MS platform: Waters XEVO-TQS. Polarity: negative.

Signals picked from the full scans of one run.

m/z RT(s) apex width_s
118.497 428 1.7e6 18
295.065 428 1.1e6 13
98.650 431 1.1e7 18
118.241 431 1.1e7 18
98.522 431 1.0e7 18
118.305 431 8.3e6 18
119.009 431 2.8e6 18
73.744 431 2.3e6 16
256.334 431 2.0e6 40
199.229 431 1.1e6 16
283.030 433 3.9e6 11
282.646 433 2.8e6 11
202.046 433 2.5e6 13
272.531 433 1.7e6 37
124.067 433 1.4e6 13
295.129 433 1.3e6 13
125.860 433 1.3e6 24
258.767 433 1.3e6 16
279.061 433 1.2e6 16
99.162 436 1.1e7 18
99.290 436 9.2e6 18
119.137 436 4.5e6 18
119.073 436 4.4e6 16
272.979 436 3.7e6 13
118.881 436 3.5e6 18
74.000 436 2.0e6 13
118.561 436 1.8e6 18
138.857 436 1.6e6 13
74.256 436 1.5e6 13
278.869 436 1.4e6 13
119.329 436 1.1e6 13
498.503 436 9.9e5 16
257.295 439 1.2e7 11
117.729 439 1.2e7 18
98.906 439 1.2e7 18
99.098 439 1.2e7 18
98.842 439 1.1e7 18
98.714 439 1.0e7 18
72.464 439 1.0e7 18
98.778 439 1.0e7 18
98.586 439 9.9e6 18
117.601 439 9.9e6 18
99.226 439 9.9e6 18
117.665 439 9.9e6 18
257.359 439 7.5e6 13
256.398 439 6.9e6 16
257.423 439 5.5e6 8
272.851 439 5.0e6 18
273.043 439 4.8e6 21
272.787 439 4.7e6 16
273.107 439 4.7e6 18
272.723 439 4.5e6 8
272.915 439 4.4e6 18
119.265 439 4.0e6 21
390.961 439 3.9e6 24
98.458 439 3.8e6 18
272.659 439 3.6e6 18
273.171 439 3.5e6 8
257.615 439 3.3e6 16
257.487 439 3.3e6 16
272.595 439 3.3e6 11
73.808 439 3.2e6 18
272.467 439 3.2e6 26
118.817 439 3.2e6 26
257.935 439 2.9e6 8
73.936 439 2.6e6 21
118.753 439 2.6e6 18
118.689 439 2.6e6 16
257.743 439 2.5e6 21
119.201 439 2.3e6 21
258.191 439 2.3e6 13
273.235 439 2.2e6 26
279.189 439 2.2e6 11
257.999 439 2.2e6 13
257.807 439 2.2e6 13
73.680 439 2.1e6 13
257.551 439 2.1e6 13
257.871 439 2.0e6 11
118.625 439 1.9e6 18
257.679 439 1.8e6 13
278.997 439 1.6e6 16
391.217 439 1.6e6 21
390.513 439 1.4e6 13
98.394 439 1.4e6 16
278.421 439 1.4e6 11
258.255 439 1.2e6 13
216.963 441 4.9e6 18
283.606 441 1.8e6 13
120.994 444 3.2e6 11
178.870 444 3.0e6 11
62.027 444 2.5e6 18
61.579 444 2.1e6 11
61.771 444 2.0e6 16
255.566 444 1.9e6 84
120.802 444 1.8e6 16
200.829 444 1.4e6 16
217.347 444 1.3e6 24
138.985 444 1.2e6 16
217.283 446 2.7e6 26
201.150 446 1.9e6 34
